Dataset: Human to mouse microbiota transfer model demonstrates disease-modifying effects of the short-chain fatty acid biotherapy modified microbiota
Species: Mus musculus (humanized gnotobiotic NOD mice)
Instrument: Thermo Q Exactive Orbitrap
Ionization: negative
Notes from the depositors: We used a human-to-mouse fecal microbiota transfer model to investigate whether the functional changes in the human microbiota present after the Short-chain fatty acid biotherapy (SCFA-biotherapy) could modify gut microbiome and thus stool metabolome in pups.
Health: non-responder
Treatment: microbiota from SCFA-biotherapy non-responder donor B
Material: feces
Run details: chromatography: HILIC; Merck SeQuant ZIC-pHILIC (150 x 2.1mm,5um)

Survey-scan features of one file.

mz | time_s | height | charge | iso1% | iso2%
363.092 | 953 | 2.8e5 | - | - | -
296.088 | 953 | 1.4e6 | 1 | 13 | -
230.067 | 953 | 6.5e5 | - | - | -
322.077 | 953 | 4.5e5 | 1 | 15 | -
345.178 | 953 | 2.9e5 | - | - | -
134.047 | 953 | 2.6e5 | - | - | -
286.069 | 954 | 1.3e6 | - | - | -
166.014 | 954 | 7.8e5 | - | - | -
212.044 | 954 | 5.8e5 | - | - | -
301.103 | 954 | 3.7e5 | - | - | -
122.025 | 954 | 3.5e5 | - | - | -
271.105 | 956 | 1.2e6 | 1 | 11 | -
299.099 | 956 | 4.1e5 | - | - | -
241.002 | 956 | 3.7e5 | - | - | -
273.157 | 956 | 3.3e5 | - | - | -
108.042 | 956 | 2.9e5 | - | - | -
367.087 | 956 | 2.9e5 | - | - | -
321.131 | 957 | 6.8e5 | - | - | -
374.131 | 957 | 4.8e5 | - | - | -
218.013 | 959 | 8.0e5 | - | - | -
181.014 | 960 | 5.0e5 | - | - | -
204.981 | 960 | 3.9e5 | - | - | -
489.195 | 960 | 2.5e5 | - | - | -
282.065 | 961 | 4.4e5 | - | - | -
323.134 | 961 | 3.8e5 | - | - | -
446.189 | 961 | 3.5e5 | - | - | -
293.135 | 961 | 3.2e5 | - | - | -
263.077 | 961 | 3.0e5 | - | - | -
160.025 | 962 | 5.9e5 | - | - | -
339.110 | 963 | 4.0e5 | - | - | -
246.146 | 963 | 2.6e5 | - | - | -
244.141 | 964 | 6.4e5 | - | - | -
265.056 | 964 | 5.2e5 | - | - | -
228.172 | 965 | 6.8e5 | - | - | -
391.172 | 965 | 3.7e5 | - | - | -
267.051 | 965 | 3.2e5 | 1 | 24 | -
231.135 | 965 | 2.7e5 | - | - | -
216.135 | 965 | 1.5e6 | - | - | -
291.072 | 966 | 1.1e6 | - | - | -
303.095 | 966 | 4.2e5 | - | - | -
232.028 | 967 | 1.4e6 | 1 | 12 | -
223.046 | 968 | 6.0e5 | - | - | -
246.073 | 968 | 5.2e5 | - | - | -
240.051 | 968 | 4.4e5 | - | - | -
116.017 | 968 | 3.1e5 | - | - | -
268.086 | 968 | 2.6e5 | - | - | -
128.017 | 968 | 2.4e5 | - | - | -
293.045 | 969 | 5.1e5 | - | - | -
281.125 | 969 | 3.2e5 | - | - | -
228.063 | 969 | 3.1e5 | - | - | -
179.027 | 969 | 2.3e5 | - | - | -
286.060 | 970 | 1.2e6 | 1 | 9 | 6
349.161 | 971 | 9.2e5 | - | - | -
255.051 | 971 | 4.6e5 | - | - | -
258.062 | 971 | 2.7e5 | - | - | -
359.062 | 972 | 1.2e6 | - | - | -
327.157 | 972 | 4.6e5 | - | - | -
289.139 | 972 | 4.5e5 | - | - | -
321.087 | 972 | 3.8e5 | - | - | -
333.059 | 973 | 5.4e5 | - | - | -
219.062 | 973 | 4.8e5 | - | - | -
461.189 | 974 | 7.1e5 | - | - | -
284.023 | 974 | 3.3e5 | - | - | -
132.067 | 975 | 1.3e6 | 1 | 7 | -
297.061 | 975 | 2.8e5 | - | - | -
332.111 | 976 | 3.1e5 | - | - | -
332.146 | 977 | 1.6e6 | 1 | 16 | -
167.997 | 977 | 9.0e5 | - | - | -
333.082 | 977 | 8.4e5 | - | - | -
286.003 | 977 | 2.5e5 | - | - | -
145.014 | 978 | 2.2e6 | 1 | 8 | -
307.115 | 978 | 7.9e5 | 1 | 14 | -
343.089 | 978 | 5.3e5 | - | - | -
145.062 | 978 | 4.4e5 | - | - | -
286.078 | 978 | 3.3e5 | - | - | -
227.023 | 978 | 2.7e5 | - | - | -
430.101 | 979 | 3.5e5 | 1 | 23 | -
259.141 | 979 | 2.8e5 | - | - | -
345.094 | 980 | 2.4e5 | - | - | -
293.099 | 982 | 7.0e5 | 1 | 14 | -
247.030 | 982 | 3.4e5 | - | - | -
433.182 | 983 | 1.0e6 | - | - | -
232.130 | 983 | 6.3e5 | 1 | 12 | -
352.088 | 983 | 3.8e5 | - | - | -
262.057 | 984 | 1.8e6 | 1 | 11 | -
230.030 | 984 | 6.2e5 | 1 | 11 | -
325.092 | 985 | 3.7e5 | - | - | -
315.131 | 986 | 1.7e6 | 1 | 16 | -
381.214 | 986 | 5.2e5 | 1 | 24 | -
437.141 | 986 | 4.0e5 | - | - | -
302.146 | 986 | 2.7e5 | - | - | -
434.186 | 986 | 2.6e5 | - | - | -
168.030 | 986 | 2.4e5 | - | - | -
130.525 | 986 | 2.3e5 | - | - | -
178.072 | 987 | 1.2e6 | - | - | -
163.025 | 987 | 5.3e5 | - | - | -
322.078 | 988 | 8.1e5 | - | - | -
282.107 | 988 | 5.0e5 | 1 | 16 | -
323.146 | 989 | 1.5e6 | 1 | 16 | -
298.081 | 989 | 1.3e6 | 1 | 10 | 8
327.083 | 990 | 1.1e6 | 1 | 20 | -
276.072 | 990 | 1.4e6 | 1 | 12 | -
389.131 | 990 | 5.5e5 | 1 | 16 | -
295.130 | 991 | 5.6e5 | 1 | 15 | -
421.098 | 992 | 3.1e5 | - | - | -
274.141 | 994 | 1.2e6 | 1 | 14 | -
367.198 | 994 | 7.7e5 | 1 | 20 | -
261.145 | 994 | 6.7e5 | - | - | -
274.105 | 994 | 6.2e5 | - | - | -
131.035 | 994 | 6.0e5 | - | - | -
96.970 | 994 | 5.4e5 | - | - | -
364.172 | 994 | 4.9e5 | 1 | 16 | -
187.025 | 994 | 4.1e5 | - | - | -
161.009 | 994 | 2.5e5 | - | - | -
270.073 | 995 | 4.1e5 | 1 | 12 | -
251.140 | 995 | 2.4e5 | - | - | -
203.067 | 996 | 1.3e6 | 1 | 8 | -
202.120 | 996 | 6.5e5 | - | - | -
469.203 | 997 | 4.3e5 | - | - | -
182.931 | 998 | 8.4e5 | - | - | -
200.942 | 998 | 5.4e5 | - | - | -
243.051 | 998 | 4.3e5 | - | - | -
353.072 | 999 | 2.1e6 | 1 | 15 | -
204.913 | 999 | 3.6e5 | - | - | -
331.162 | 999 | 2.4e5 | - | - | -
503.161 | 1000 | 1.3e6 | 1 | 21 | -
236.861 | 1000 | 1.0e6 | - | - | -
220.887 | 1002 | 1.2e6 | - | - | -
139.503 | 1002 | 2.7e5 | - | - | -
90.971 | 1002 | 1.7e6 | - | - | -
347.109 | 1002 | 4.3e5 | - | - | -
89.024 | 1002 | 2.5e5 | - | - | -
331.126 | 1002 | 2.4e5 | - | - | -
316.079 | 1003 | 2.8e5 | - | - | -
133.031 | 1003 | 2.6e5 | - | - | -
172.917 | 1004 | 1.1e6 | - | - | -
280.013 | 1004 | 6.1e5 | - | - | -
138.941 | 1005 | 8.2e5 | - | - | -
95.986 | 1006 | 2.0e6 | - | - | -
247.130 | 1006 | 1.5e6 | - | - | -
198.905 | 1006 | 1.3e6 | 1 | 4 | -
162.947 | 1006 | 6.9e5 | - | - | -
216.916 | 1006 | 4.1e5 | - | - | -
227.020 | 1007 | 2.5e5 | - | - | -
193.035 | 1008 | 1.7e6 | 1 | 7 | 5
713.473 | 1008 | 5.9e5 | - | - | -
489.302 | 1008 | 5.6e5 | - | - | -
273.062 | 1009 | 1.3e6 | 1 | 13 | -
260.905 | 1009 | 4.9e5 | - | - | -
432.137 | 1009 | 3.0e5 | - | - | -
239.101 | 1009 | 2.4e5 | - | - | -
154.915 | 1010 | 6.5e5 | - | - | -
715.471 | 1010 | 2.8e5 | - | - | -
324.094 | 1010 | 2.6e5 | - | - | -
89.024 | 1010 | 2.4e5 | - | - | -
255.075 | 1011 | 7.3e5 | 1 | 11 | -
389.166 | 1011 | 6.3e5 | - | - | -
230.126 | 1011 | 5.5e5 | - | - | -
145.014 | 1012 | 4.4e5 | - | - | -
677.496 | 1012 | 3.3e5 | - | - | -
254.862 | 1012 | 2.8e5 | - | - | -
194.997 | 1012 | 2.7e5 | - | - | -
279.017 | 1013 | 5.8e5 | - | - | -
283.081 | 1013 | 3.7e5 | - | - | -
348.105 | 1013 | 3.2e5 | - | - | -
714.476 | 1013 | 2.8e5 | - | - | -
277.140 | 1014 | 3.9e5 | - | - | -
318.095 | 1015 | 1.2e6 | - | - | -
345.214 | 1015 | 4.7e5 | - | - | -
487.305 | 1016 | 1.5e6 | 1 | 30 | -
451.328 | 1016 | 9.5e5 | 1 | 32 | -
189.051 | 1016 | 5.4e5 | - | - | -
513.329 | 1016 | 5.0e5 | - | - | -
739.497 | 1016 | 2.8e5 | - | - | -
394.184 | 1017 | 4.2e5 | - | - | -
241.002 | 1019 | 5.6e5 | - | - | -
217.035 | 1019 | 3.7e5 | - | - | -
544.188 | 1020 | 4.8e5 | - | - | -
455.188 | 1020 | 3.2e5 | - | - | -
289.152 | 1021 | 1.3e6 | - | - | -
275.088 | 1021 | 3.3e5 | - | - | -
307.072 | 1022 | 1.4e6 | - | - | -
393.058 | 1022 | 1.3e6 | - | - | -
233.114 | 1022 | 3.5e5 | - | - | -
433.188 | 1022 | 2.4e5 | - | - | -
357.100 | 1023 | 1.2e6 | - | - | -
377.085 | 1023 | 1.1e6 | - | - | -
253.038 | 1023 | 6.5e5 | - | - | -
223.046 | 1023 | 3.5e5 | - | - | -
317.108 | 1024 | 1.9e6 | - | - | -
317.096 | 1024 | 1.0e6 | - | - | -
455.058 | 1024 | 5.3e5 | - | - | -
711.210 | 1024 | 5.2e5 | - | - | -
287.052 | 1024 | 3.4e5 | - | - | -
141.973 | 1024 | 3.0e5 | - | - | -
553.224 | 1024 | 2.7e5 | - | - | -
380.141 | 1024 | 2.7e5 | - | - | -
673.255 | 1024 | 2.1e6 | - | - | -
263.115 | 1024 | 7.7e5 | - | - | -
361.111 | 1024 | 4.0e5 | - | - | -
989.319 | 1024 | 3.3e5 | - | - | -
308.076 | 1024 | 2.6e5 | - | - | -
345.153 | 1025 | 6.6e5 | - | - | -
397.209 | 1025 | 3.3e5 | - | - | -
579.227 | 1026 | 6.2e5 | 1 | 31 | -
299.029 | 1026 | 5.6e5 | - | - | -
953.452 | 1026 | 4.6e5 | 1 | 63 | -
695.235 | 1026 | 4.3e5 | - | - | -
351.039 | 1026 | 4.2e5 | - | - | -
515.124 | 1026 | 3.9e5 | - | - | -
343.089 | 1026 | 3.5e5 | - | - | -
991.406 | 1026 | 3.2e5 | - | - | -
343.145 | 1026 | 3.1e5 | - | - | -
158.070 | 1026 | 2.6e5 | - | - | -
299.136 | 1027 | 1.2e6 | 1 | 16 | -
657.282 | 1027 | 9.3e5 | 1 | 30 | -
674.257 | 1027 | 6.8e5 | 1 | 48 | -
262.076 | 1027 | 5.6e5 | - | - | -
267.017 | 1027 | 2.7e5 | - | - | -
243.062 | 1028 | 1.2e6 | - | - | -
405.071 | 1028 | 4.5e5 | - | - | -
419.178 | 1028 | 3.5e5 | - | - | -
96.977 | 1028 | 2.4e5 | - | - | -
665.214 | 1029 | 1.3e6 | - | - | -
387.060 | 1029 | 1.1e6 | - | - | -
291.156 | 1029 | 6.4e5 | - | - | -
320.155 | 1029 | 4.6e5 | - | - | -
130.033 | 1029 | 3.6e5 | - | - | -
439.084 | 1029 | 3.4e5 | - | - | -
131.082 | 1029 | 2.9e5 | - | - | -
353.123 | 1029 | 2.5e5 | - | - | -
477.039 | 1029 | 2.4e5 | - | - | -
450.209 | 1030 | 1.7e6 | - | - | -
375.115 | 1030 | 7.8e5 | - | - | -
101.024 | 1030 | 4.0e5 | - | - | -
336.094 | 1030 | 2.7e5 | - | - | -
253.119 | 1030 | 2.7e5 | - | - | -
390.145 | 1030 | 2.6e5 | - | - | -
438.125 | 1031 | 5.1e5 | 1 | 29 | -
90.971 | 1032 | 1.6e6 | - | - | -
96.960 | 1032 | 3.2e5 | - | - | -
283.055 | 1032 | 2.4e5 | - | - | -
389.168 | 1033 | 7.7e5 | - | - | -
322.078 | 1034 | 1.3e6 | 1 | 12 | -
325.107 | 1034 | 5.1e5 | - | - | -
400.147 | 1034 | 4.7e5 | - | - | -
333.142 | 1034 | 6.6e5 | - | - | -
191.020 | 1034 | 4.4e5 | - | - | -
666.217 | 1034 | 3.7e5 | - | - | -
452.195 | 1034 | 3.2e5 | - | - | -
304.078 | 1034 | 2.6e5 | - | - | -
380.077 | 1035 | 2.6e5 | - | - | -
451.191 | 1037 | 1.2e6 | - | - | -
740.493 | 1038 | 5.0e5 | - | - | -
96.970 | 1039 | 5.9e5 | - | - | -
348.105 | 1039 | 4.7e5 | - | - | -
329.132 | 1040 | 2.3e5 | - | - | -
276.072 | 1042 | 4.0e5 | - | - | -
289.140 | 1042 | 3.4e5 | - | - | -
345.108 | 1042 | 2.6e5 | - | - | -
423.199 | 1043 | 3.8e5 | - | - | -
175.036 | 1043 | 3.4e5 | - | - | -
449.189 | 1043 | 3.1e5 | - | - | -
275.136 | 1044 | 8.4e5 | - | - | -
411.107 | 1044 | 6.5e5 | 1 | 19 | -
204.913 | 1044 | 2.7e5 | - | - | -
297.120 | 1044 | 2.5e5 | - | - | -
827.267 | 1045 | 4.6e5 | - | - | -
179.056 | 1046 | 1.0e6 | - | - | -
359.119 | 1046 | 5.0e5 | - | - | -
226.036 | 1046 | 3.9e5 | - | - | -
251.140 | 1046 | 3.7e5 | 1 | 15 | -
276.120 | 1046 | 2.6e5 | - | - | -
420.155 | 1046 | 1.9e6 | 1 | 21 | -
351.098 | 1046 | 4.4e5 | - | - | -
398.192 | 1047 | 3.9e5 | - | - | -
190.051 | 1049 | 4.4e5 | 2 | 14 | -
381.108 | 1050 | 2.6e6 | 1 | 15 | 6
166.984 | 1050 | 2.7e5 | - | - | -
278.045 | 1053 | 3.0e5 | - | - | -
341.109 | 1054 | 6.5e5 | - | - | -
275.088 | 1058 | 7.6e5 | 1 | 15 | 5
436.193 | 1059 | 3.8e5 | 1 | 20 | -
241.059 | 1059 | 2.5e5 | - | - | -
236.023 | 1061 | 2.6e6 | 1 | 9 | 4
261.073 | 1061 | 5.0e5 | 1 | 10 | -
456.136 | 1061 | 4.0e5 | 1 | 18 | -
340.125 | 1061 | 2.5e5 | - | - | -
251.023 | 1061 | 2.4e5 | - | - | -
225.086 | 1061 | 6.3e5 | 1 | 9 | -
319.162 | 1063 | 1.5e6 | 1 | 14 | -
331.079 | 1063 | 2.4e5 | - | - | -
233.114 | 1064 | 2.0e6 | 1 | 10 | 3
305.034 | 1064 | 1.1e6 | 1 | 12 | 5
213.007 | 1064 | 5.6e5 | 1 | 6 | -
323.146 | 1064 | 2.7e5 | 1 | 15 | -
333.141 | 1065 | 4.5e5 | 1 | 16 | -
422.178 | 1066 | 3.5e5 | 1 | 17 | -
372.105 | 1067 | 5.0e5 | - | - | -
295.049 | 1067 | 3.8e5 | 1 | 19 | -
241.012 | 1070 | 1.4e6 | 1 | 8 | -
534.157 | 1071 | 2.4e5 | - | - | -
305.147 | 1072 | 2.8e5 | - | - | -
454.205 | 1073 | 2.1e6 | 1 | 22 | -
377.167 | 1073 | 5.4e5 | 1 | 18 | -
358.089 | 1073 | 2.9e5 | - | - | -
379.093 | 1075 | 6.9e5 | 1 | 12 | -
246.062 | 1076 | 5.4e5 | 1 | 10 | -
369.067 | 1076 | 3.0e5 | 1 | 11 | -
178.965 | 1078 | 5.2e5 | - | - | -
274.057 | 1081 | 1.1e6 | 1 | 12 | -
152.986 | 1082 | 2.8e5 | - | - | -
379.172 | 1082 | 2.5e5 | - | - | -
349.161 | 1084 | 2.4e5 | - | - | -
380.076 | 1085 | 3.3e5 | 1 | 17 | -
479.199 | 1087 | 1.7e6 | 1 | 23 | 5
199.969 | 1090 | 3.3e5 | - | - | -
514.324 | 1091 | 1.3e6 | 1 | 28 | -
225.007 | 1091 | 6.3e5 | 1 | 8 | 5
243.018 | 1092 | 8.5e5 | - | - | -
359.124 | 1092 | 3.3e5 | 1 | 20 | -
96.960 | 1092 | 9.3e5 | - | - | -
381.108 | 1093 | 8.2e5 | 1 | 18 | 6
244.167 | 1098 | 6.4e5 | - | - | -
168.981 | 1102 | 7.5e5 | - | - | -
357.139 | 1102 | 7.0e5 | - | - | -
241.002 | 1102 | 3.5e5 | 1 | 8 | -
96.960 | 1105 | 2.6e6 | - | - | -
253.002 | 1106 | 3.5e5 | 1 | 12 | -
262.057 | 1108 | 4.2e5 | 1 | 10 | -
205.035 | 1113 | 2.7e5 | - | - | -
96.969 | 1118 | 6.2e5 | - | - | -
173.009 | 1119 | 1.0e6 | - | - | -
286.024 | 1119 | 2.4e5 | 1 | 16 | -
96.970 | 1120 | 5.6e5 | - | - | -
281.031 | 1120 | 4.3e5 | - | - | -
129.019 | 1120 | 3.1e5 | - | - | -
424.150 | 1120 | 2.7e5 | - | - | -
358.089 | 1120 | 2.6e5 | - | - | -
279.018 | 1123 | 8.1e5 | 1 | 13 | 5
182.997 | 1123 | 3.8e5 | - | - | -
220.976 | 1123 | 5.2e5 | 1 | 8 | -
301.023 | 1123 | 3.8e5 | - | - | -
111.009 | 1123 | 3.4e5 | - | - | -
260.041 | 1124 | 4.9e5 | 1 | 12 | -
244.046 | 1124 | 3.9e5 | 1 | 14 | -
222.992 | 1124 | 2.8e5 | - | - | -
118.942 | 1126 | 2.1e6 | - | - | -
88.988 | 1126 | 1.0e6 | - | - | -
98.956 | 1126 | 5.6e5 | - | - | -
390.115 | 1126 | 2.5e5 | - | - | -
175.025 | 1127 | 8.9e5 | 1 | 7 | -
152.917 | 1127 | 7.3e5 | - | - | -
192.910 | 1127 | 2.5e5 | - | - | -
234.992 | 1127 | 2.5e5 | - | - | -
194.927 | 1128 | 1.1e6 | - | - | -
285.028 | 1128 | 5.3e5 | - | - | -
216.909 | 1129 | 7.4e5 | - | - | -
96.970 | 1130 | 6.3e5 | - | - | -
158.934 | 1130 | 4.4e5 | - | - | -
355.034 | 1131 | 3.4e5 | - | - | -
264.018 | 1133 | 2.7e5 | - | - | -
138.971 | 1142 | 6.2e5 | - | - | -
291.156 | 1144 | 2.6e5 | - | - | -
349.161 | 1145 | 9.1e5 | 1 | 18 | 3
317.051 | 1147 | 3.8e5 | 1 | 16 | -
381.108 | 1151 | 7.1e5 | 1 | 14 | 5
259.013 | 1151 | 3.1e5 | 1 | 8 | -
210.992 | 1157 | 7.6e5 | - | - | -
254.982 | 1161 | 6.2e5 | 1 | 8 | 4
261.007 | 1161 | 4.6e5 | 1 | 10 | 4
275.023 | 1162 | 2.3e6 | - | - | -
276.027 | 1165 | 2.5e5 | - | - | -
254.013 | 1167 | 5.1e5 | - | - | -
317.146 | 1170 | 4.2e5 | - | - | -
168.981 | 1177 | 7.9e5 | - | - | -
302.052 | 1182 | 9.1e5 | 1 | 12 | -
96.970 | 1182 | 5.7e5 | - | - | -
96.960 | 1185 | 1.6e6 | - | - | -
169.014 | 1186 | 3.1e5 | 1 | 10 | -
96.960 | 1190 | 1.6e6 | - | - | -
298.024 | 1190 | 2.9e5 | 1 | 9 | -
96.970 | 1194 | 5.7e5 | - | - | -
313.156 | 1197 | 3.6e5 | 1 | 23 | -
488.308 | 1197 | 3.5e5 | - | - | -
288.036 | 1207 | 3.9e5 | - | - | -
451.022 | 1209 | 3.0e5 | - | - | -
514.324 | 1213 | 1.6e6 | 1 | 28 | 7
487.305 | 1213 | 1.2e6 | - | - | -
489.303 | 1214 | 4.2e5 | - | - | -
96.970 | 1215 | 5.6e5 | - | - | -
740.493 | 1215 | 4.9e5 | - | - | -
713.473 | 1215 | 4.0e5 | - | - | -
261.007 | 1218 | 1.1e6 | 1 | 12 | 4
239.101 | 1219 | 2.9e5 | 1 | 12 | -
96.970 | 1219 | 5.7e5 | - | - | -
145.098 | 1220 | 4.8e5 | 1 | 7 | -
231.992 | 1220 | 3.3e5 | - | - | -
96.960 | 1221 | 1.4e6 | - | - | -
329.134 | 1221 | 2.6e5 | - | - | -
